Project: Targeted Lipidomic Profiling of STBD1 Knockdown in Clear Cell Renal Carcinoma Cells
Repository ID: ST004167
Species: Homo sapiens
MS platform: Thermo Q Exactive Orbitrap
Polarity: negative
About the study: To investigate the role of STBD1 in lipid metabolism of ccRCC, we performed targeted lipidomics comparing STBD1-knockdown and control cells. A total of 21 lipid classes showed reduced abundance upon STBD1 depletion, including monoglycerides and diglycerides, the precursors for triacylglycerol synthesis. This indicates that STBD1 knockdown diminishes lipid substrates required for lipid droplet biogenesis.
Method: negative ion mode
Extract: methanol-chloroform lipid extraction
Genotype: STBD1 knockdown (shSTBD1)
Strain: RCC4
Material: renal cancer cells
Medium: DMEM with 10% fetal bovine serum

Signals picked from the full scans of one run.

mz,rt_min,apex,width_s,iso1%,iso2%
286.9635,0.86,9.7e4,8,-,-
688.8334,0.86,8.3e4,5,-,-
241.9736,0.86,7.2e4,6,-,-
400.2134,0.86,5.3e4,13,-,-
772.7964,0.86,3.5e4,13,-,-
840.7838,0.86,2.6e4,8,-,-
315.9900,0.86,2.1e4,10,-,-
788.7705,0.89,3.4e4,11,-,-
872.7305,0.89,2.0e4,6,-,-
271.0283,0.92,2.7e4,6,-,-
600.7824,0.92,1.5e4,10,-,-
511.2148,0.95,1.7e5,6,26,-
299.0991,0.95,1.2e5,6,-,-
348.8962,0.95,8.9e4,11,-,-
242.9369,0.95,8.6e4,10,-,-
500.8452,0.95,8.1e4,10,-,-
329.2338,0.95,7.8e4,8,-,-
321.1280,0.95,7.4e4,8,-,-
241.1445,0.95,6.9e4,8,-,-
532.2340,0.95,6.5e4,8,41,-
227.1287,0.95,5.4e4,13,-,-
375.2180,0.95,5.3e4,8,-,-
510.2184,0.95,4.8e4,6,-,-
432.8575,0.95,4.8e4,10,-,-
257.1395,0.95,4.4e4,8,-,-
223.0282,0.95,4.4e4,16,-,-
280.9086,0.95,4.3e4,10,-,-
364.8693,0.95,3.8e4,13,-,-
267.1604,0.95,3.7e4,11,-,-
213.1130,0.95,3.7e4,16,-,-
349.2026,0.95,3.4e4,6,-,-
668.7690,0.95,3.3e4,6,-,-
490.8164,0.95,3.1e4,10,-,-
251.0597,0.95,3.0e4,6,-,-
221.0816,0.95,3.0e4,8,-,-
325.2026,0.95,3.0e4,10,-,-
342.1015,0.95,3.0e4,5,-,-
213.1494,0.95,2.7e4,14,-,-
269.1317,0.95,2.6e4,8,-,-
207.1388,0.95,2.5e4,11,-,-
558.8031,0.95,2.5e4,11,-,-
369.2286,0.95,2.5e4,10,-,-
313.2024,0.95,2.3e4,11,-,-
710.7521,0.95,2.2e4,6,-,-
217.1443,0.95,2.1e4,6,-,-
462.8764,0.95,1.9e4,14,-,-
338.8674,0.95,1.8e4,6,-,-
285.1710,0.95,1.8e4,11,-,-
614.8240,0.95,1.6e4,6,-,-
371.2443,0.95,1.5e4,6,-,-
297.1710,0.95,1.4e4,11,-,-
496.1200,0.97,1.5e5,8,38,-
558.1197,0.97,1.4e5,10,34,-
834.3917,0.97,1.2e5,6,-,-
209.1544,0.97,8.7e4,8,-,-
473.2830,0.97,8.6e4,8,28,-
253.1445,0.97,8.6e4,8,-,-
377.2338,0.97,8.2e4,8,-,-
410.2219,0.97,8.1e4,6,-,-
311.2021,0.97,8.1e4,10,-,-
416.8837,0.97,7.7e4,13,-,-
229.1444,0.97,7.3e4,10,-,-
511.1281,0.97,6.7e4,8,-,-
512.1146,0.97,6.6e4,8,-,-
570.1205,0.97,6.4e4,8,-,-
960.3000,0.97,6.4e4,8,69,-
243.1602,0.97,6.1e4,13,-,-
903.3761,0.97,5.7e4,6,-,-
325.2175,0.97,5.5e4,10,-,-
353.2335,0.97,5.4e4,6,-,-
351.2182,0.97,5.3e4,10,-,-
270.2077,0.97,5.1e4,8,-,-
355.1586,0.97,4.3e4,13,-,-
311.2232,0.97,4.3e4,22,-,-
379.2493,0.97,4.1e4,10,-,-
529.1176,0.97,4.0e4,10,-,-
359.2232,0.97,3.9e4,8,-,-
327.2181,0.97,3.6e4,11,-,-
395.2442,0.97,3.4e4,8,-,-
626.7907,0.97,3.4e4,11,-,-
423.2759,0.97,3.1e4,8,-,-
428.2085,0.97,3.1e4,8,-,-
339.2181,0.97,3.0e4,8,-,-
355.2494,0.97,2.9e4,8,-,-
255.1601,0.97,2.8e4,14,-,-
642.7649,0.97,2.7e4,10,-,-
299.1868,0.97,2.7e4,10,-,-
333.2075,0.97,2.7e4,8,-,-
474.8422,0.97,2.6e4,13,-,-
209.1181,0.97,2.3e4,10,-,-
343.2130,0.97,2.2e4,14,-,-
414.8611,0.97,2.2e4,10,-,-
446.9005,0.97,2.2e4,24,-,-
407.2809,0.97,2.2e4,10,-,-
476.8393,0.97,2.1e4,10,-,-
213.0766,0.97,2.0e4,40,-,-
249.1494,0.97,1.9e4,10,-,-
311.1870,0.97,1.9e4,8,-,-
574.7774,0.97,1.9e4,6,-,-
324.8924,0.97,1.8e4,13,-,-
326.9042,0.97,1.7e4,8,-,-
546.8407,0.97,1.7e4,11,-,-
383.1898,0.97,1.6e4,13,-,-
241.0918,0.97,1.6e4,11,-,-
219.0872,0.97,1.5e4,16,-,-
471.3335,0.97,1.3e4,22,-,-
342.8625,1.00,1.7e5,13,19,10
449.1741,1.00,1.7e5,8,22,28
313.2388,1.00,8.0e4,16,24,-
297.1533,1.00,7.9e4,10,-,-
223.1337,1.00,6.9e4,6,-,-
548.0915,1.00,5.6e4,10,-,-
239.8147,1.00,5.4e4,13,-,-
238.9315,1.00,4.8e4,6,-,-
412.8654,1.00,4.6e4,11,-,-
416.2113,1.00,3.8e4,6,-,-
405.2653,1.00,3.5e4,10,-,-
242.9434,1.00,3.3e4,10,-,-
448.3076,1.00,3.1e4,8,-,-
361.2389,1.00,2.6e4,8,-,-
216.9339,1.00,2.6e4,32,-,-
295.1556,1.00,2.5e4,11,-,-
335.2231,1.00,2.2e4,10,-,-
426.8351,1.00,2.1e4,8,-,-
598.8506,1.00,1.9e4,8,-,-
548.8398,1.00,1.8e4,13,-,-
297.2076,1.00,1.8e4,11,-,-
340.8674,1.00,1.8e4,10,-,-
267.1969,1.00,1.6e4,29,-,-
343.2495,1.00,1.3e4,30,-,-
431.1842,1.02,1.7e5,8,21,-
220.1465,1.02,1.5e5,6,-,-
361.1636,1.02,1.5e5,6,-,-
372.1851,1.02,1.2e5,6,-,-
626.1072,1.02,6.3e4,10,36,-
333.1357,1.02,5.5e4,10,-,-
475.1409,1.02,4.5e4,10,-,-
240.8130,1.02,2.9e4,13,-,-
421.2265,1.02,2.8e4,16,-,-
530.8624,1.02,2.5e4,13,-,-
269.1761,1.02,2.0e4,16,-,-
321.9825,1.02,1.9e4,6,-,-
463.0870,1.02,1.9e4,8,-,-
310.9320,1.02,1.8e4,13,-,-
341.1973,1.02,1.6e4,11,-,-
354.9201,1.05,1.7e5,16,16,-
390.2403,1.05,1.2e5,6,-,-
212.9106,1.05,7.3e4,19,-,-
409.0963,1.05,3.0e4,8,-,-
553.3319,1.05,2.9e4,6,-,-
314.8678,1.05,2.6e4,13,-,-
259.9270,1.05,2.3e4,17,-,-
307.1167,1.05,2.3e4,5,-,-
236.8202,1.05,2.1e4,14,-,-
538.0625,1.05,1.8e4,6,-,-
222.0494,1.05,1.3e4,11,-,-
338.9460,1.08,9.4e4,27,-,-
223.8407,1.08,4.9e4,23,-,-
301.9560,1.08,4.2e4,16,-,-
220.8462,1.08,2.7e4,21,-,-
256.8741,1.08,1.8e4,27,-,-
216.8536,1.11,6.1e4,26,-,-
490.1654,1.11,2.7e4,6,-,-
242.9058,1.13,1.3e5,22,-,-
311.1691,1.13,1.1e5,13,20,8
202.8570,1.13,8.9e4,31,-,-
298.8937,1.13,3.7e4,26,28,-
328.8104,1.13,3.2e4,21,-,-
228.8536,1.13,3.1e4,29,-,-
274.8960,1.13,2.6e4,23,-,-
388.1560,1.13,1.6e4,6,-,-
244.8488,1.13,1.4e4,26,-,-
200.8516,1.16,1.7e5,27,-,-
259.9008,1.16,1.1e5,32,7,-
299.7767,1.16,7.7e4,21,30,14
555.2734,1.16,6.1e4,11,32,-
201.8490,1.16,5.3e4,24,15,25
303.8988,1.16,3.4e4,29,-,-
449.9697,1.16,3.4e4,8,-,-
243.9061,1.16,3.4e4,19,-,-
664.0656,1.16,2.9e4,9,35,-
458.0016,1.16,2.6e4,8,-,-
415.8818,1.16,2.1e4,21,-,-
206.9501,1.16,2.0e4,41,-,-
217.8538,1.16,1.9e4,24,-,-
216.8459,1.16,1.7e4,29,-,-
385.8865,1.16,1.6e4,16,-,-
619.2896,1.16,1.3e4,11,-,-
271.9088,1.16,1.2e4,21,-,-
447.9728,1.18,7.0e4,8,-,-
300.7845,1.18,3.4e4,24,32,-
243.9136,1.18,3.2e4,27,-,-
260.8992,1.18,2.7e4,31,-,-
437.9435,1.18,2.3e4,6,-,-
287.9038,1.18,2.3e4,32,-,-
394.2967,1.18,2.2e4,9,-,-
353.2007,1.18,1.8e4,11,-,-
293.8701,1.18,1.8e4,32,-,-
561.9505,1.18,1.6e4,6,-,-
244.9533,1.18,1.3e4,62,-,-
417.8762,1.21,1.3e5,21,36,14
498.2633,1.21,1.3e5,10,29,-
326.8885,1.21,9.9e4,32,28,-
312.8366,1.21,6.9e4,23,18,-
215.8458,1.21,6.7e4,27,-,-
256.9064,1.21,5.4e4,29,-,-
202.9821,1.21,1.8e4,31,-,-
208.0976,1.21,1.4e4,14,-,-
240.9113,1.21,1.3e4,18,-,-
257.0488,1.24,6.4e4,7,-,-
277.1448,1.24,3.5e4,8,16,-
400.9390,1.24,3.3e4,31,-,-
234.8198,1.24,2.7e4,26,-,-
286.0518,1.24,2.2e4,7,-,-
256.1920,1.24,2.2e4,8,-,-
329.8465,1.24,1.7e4,37,-,-
316.6993,1.24,1.7e4,36,-,-
317.2125,1.24,1.5e4,10,-,-
325.1847,1.26,1.3e5,13,20,6
653.3024,1.26,6.3e4,15,35,14
526.2582,1.26,4.9e4,11,34,-
512.3003,1.29,2.4e4,11,-,-
213.8190,1.29,1.7e4,29,-,-
343.2282,1.32,3.4e4,11,33,-
612.3312,1.32,1.8e4,10,54,-
443.8237,1.32,1.5e4,24,-,-
343.8984,1.32,1.4e4,28,81,-
263.7725,1.32,1.3e4,28,-,-
217.9009,1.32,1.2e4,41,-,-
538.3158,1.35,4.5e4,12,22,-
524.2788,1.37,1.6e5,10,30,-
243.9531,1.37,1.0e5,103,-,-
588.3315,1.37,2.9e4,11,29,-
450.2636,1.37,2.7e4,11,36,-
319.2282,1.37,2.4e4,13,-,-
571.2892,1.37,1.8e4,12,-,-
337.2058,1.37,1.7e4,10,-,-
552.2742,1.40,6.3e4,10,29,-
345.2439,1.40,3.2e4,10,-,-
521.9915,1.40,2.6e4,10,32,50
219.8326,1.40,1.9e4,35,-,-
511.9624,1.40,1.5e4,8,-,-
331.8434,1.40,1.3e4,30,-,-
277.8752,1.40,1.3e4,39,-,-
339.2003,1.43,1.2e5,11,19,9
597.3055,1.43,6.5e4,13,32,-
225.7984,1.43,2.3e4,37,-,-
321.8146,1.43,2.0e4,36,-,-
568.2662,1.43,1.7e4,10,-,-
227.7954,1.43,1.6e4,27,-,-
483.2735,1.46,4.7e4,11,28,-
522.2843,1.46,4.1e4,13,29,-
564.3313,1.46,4.0e4,12,32,-
388.2533,1.46,3.1e4,10,26,-
319.8176,1.46,2.2e4,30,-,-
614.3469,1.46,1.5e4,11,45,-
362.2374,1.46,1.3e4,10,-,-
528.2739,1.48,1.0e5,10,27,-
526.2945,1.48,8.2e4,10,33,-
476.2789,1.48,3.9e4,10,26,-
509.2891,1.51,1.2e5,13,28,5
409.2370,1.51,2.2e4,14,-,-
736.1390,1.51,1.5e4,18,59,-
526.3157,1.54,4.3e4,10,26,-
554.2897,1.57,3.4e4,10,28,-
207.8365,1.57,3.3e4,78,-,-
504.2736,1.57,1.4e4,13,-,-
205.8395,1.59,3.2e4,88,-,-
249.1496,1.59,2.1e4,8,-,-
590.3473,1.59,1.7e4,10,23,-
438.2634,1.59,1.3e4,7,-,-
502.2948,1.62,3.8e4,13,35,-
284.2234,1.62,1.5e4,8,-,-
559.3749,1.62,1.3e4,8,-,-
489.2784,1.64,1.4e4,12,-,-
321.2109,1.68,1.4e4,10,-,-
473.2832,1.70,8.0e4,13,31,-
346.8719,1.70,3.8e4,6,-,-
248.9625,1.70,3.4e4,42,-,-
248.9868,1.70,3.2e4,334,-,-
348.8697,1.70,3.0e4,8,-,-
248.9839,1.70,2.3e4,58,-,-
384.0892,1.70,1.7e4,8,-,-
530.2886,1.70,1.6e4,15,-,-
650.4050,1.70,1.3e4,8,-,-
426.0317,1.73,3.1e4,8,-,-
428.0282,1.73,2.4e4,8,-,-
424.9090,1.73,1.3e4,33,-,-
373.2750,1.76,3.1e4,8,34,-
514.8927,1.76,1.4e4,28,-,-
480.3107,1.78,3.5e4,10,-,-
436.0599,1.78,2.9e4,8,-,-
295.2283,1.78,2.5e4,79,-,-
257.8194,1.78,2.1e4,67,-,-
528.3105,1.78,1.4e4,6,-,-
215.8683,1.81,4.2e4,47,-,-
608.3191,1.81,3.3e4,13,-,-
221.0244,1.81,1.7e4,6,-,-
506.3248,1.81,1.3e4,18,-,-
452.2786,1.84,1.3e5,10,24,-
687.3683,1.84,9.3e4,10,42,-
299.0959,1.84,6.4e4,6,-,-
845.3398,1.84,4.5e4,13,-,-
260.9225,1.84,3.5e4,6,-,-
645.3213,1.84,3.2e4,10,-,-
217.8654,1.84,3.2e4,37,-,-
907.3092,1.84,3.0e4,14,-,-
248.6876,1.84,2.9e4,10,-,-
634.3343,1.84,2.8e4,14,-,-
823.3429,1.84,2.5e4,13,64,-
594.3416,1.84,2.3e4,11,-,-
535.1070,1.84,2.1e4,10,-,-
713.3085,1.84,2.0e4,8,-,-
243.1965,1.84,1.9e4,21,-,-
227.0923,1.84,1.6e4,18,-,-
354.3017,1.84,1.5e4,8,-,-
231.9175,1.84,1.4e4,28,-,-
267.8480,1.84,1.4e4,18,-,-
563.3620,1.86,1.1e5,11,37,33
625.3621,1.86,5.6e4,13,44,-
1101.7824,1.86,5.3e4,10,67,-
718.3128,1.86,4.5e4,11,50,-
693.3488,1.86,4.4e4,11,-,-
699.3360,1.86,3.8e4,11,37,32
771.3364,1.86,3.7e4,10,-,-
328.0985,1.86,3.5e4,8,-,-
1169.7696,1.86,3.4e4,8,-,-
839.3223,1.86,3.3e4,10,52,-
249.2613,1.86,2.8e4,10,-,-
913.3283,1.86,2.7e4,10,-,-
854.2885,1.86,2.7e4,10,73,-
657.3525,1.86,2.5e4,10,-,-
743.3035,1.86,2.4e4,10,-,-
761.3365,1.86,2.4e4,13,-,-
767.3232,1.86,2.3e4,13,-,-
725.3387,1.86,1.8e4,8,-,-
207.9310,1.86,1.5e4,64,-,-
383.1899,1.86,1.4e4,21,-,-
373.2236,1.86,1.4e4,31,-,-
879.2781,1.86,1.4e4,8,-,-
229.1809,1.86,1.3e4,55,-,-
239.0928,1.86,1.3e4,8,-,-
777.3534,1.89,9.0e4,11,50,-
631.3490,1.89,6.4e4,13,25,35
721.3205,1.89,5.7e4,11,-,-
755.3550,1.89,5.2e4,11,45,-
703.3490,1.89,4.6e4,11,52,-
640.3720,1.89,3.4e4,10,-,-
288.2930,1.89,3.3e4,11,-,-
786.3010,1.89,3.2e4,11,-,-
225.8970,1.89,3.1e4,19,-,-
281.2489,1.89,2.6e4,13,-,-
512.3629,1.89,2.4e4,11,-,-
687.7735,1.89,2.4e4,6,-,-
590.3806,1.89,2.1e4,13,-,-
741.3037,1.89,2.0e4,8,-,-
341.2698,1.89,1.9e4,16,-,-
210.9493,1.89,1.9e4,11,-,-
412.1924,1.89,1.8e4,15,-,-
708.3593,1.89,1.6e4,10,-,-
625.3375,1.89,1.4e4,11,-,-
614.2694,1.89,1.4e4,19,-,-
253.1809,1.89,1.3e4,21,-,-
621.3133,1.92,6.3e4,11,28,-
390.2687,1.92,4.7e4,11,-,-
1013.7294,1.92,4.2e4,6,-,-
667.3063,1.92,3.6e4,8,-,-
680.4145,1.92,3.3e4,11,-,-
239.9492,1.92,2.6e4,16,-,-
243.1239,1.92,1.8e4,21,-,-
270.2157,1.92,1.8e4,16,-,-
227.1650,1.92,1.6e4,16,-,-
835.3122,1.92,1.5e4,14,-,-
361.1637,1.92,1.4e4,18,-,-
384.1611,1.92,1.4e4,10,-,-
207.1387,1.92,1.3e4,16,-,-
484.3320,1.94,1.7e5,10,-,-
553.3258,1.94,1.4e5,10,49,-
506.2891,1.94,1.2e5,11,27,-
546.2819,1.94,3.5e4,16,-,-
368.3174,1.94,3.5e4,10,-,-
689.3010,1.94,3.3e4,11,-,-
1768.7851,1.94,3.0e4,6,-,-
222.7256,1.94,2.7e4,8,-,-
585.2633,1.94,2.6e4,8,-,-
280.1516,1.94,2.5e4,6,-,-
289.1297,1.94,1.6e4,14,-,-
795.2748,1.97,1.7e5,11,63,17
698.2875,1.97,2.8e4,10,-,-
681.2966,1.97,2.3e4,10,-,-
543.2971,1.97,2.1e4,8,-,-
255.8223,1.97,2.0e4,66,-,-
615.2970,1.97,1.8e4,6,-,-
757.2890,1.97,1.6e4,11,-,-
524.3000,2.00,1.2e5,11,28,-
511.3047,2.00,4.2e4,15,-,-
524.3356,2.00,3.7e4,11,25,-
671.2686,2.02,2.8e4,10,-,-
229.9205,2.05,1.6e4,139,-,-
572.2594,2.08,1.8e4,10,36,-
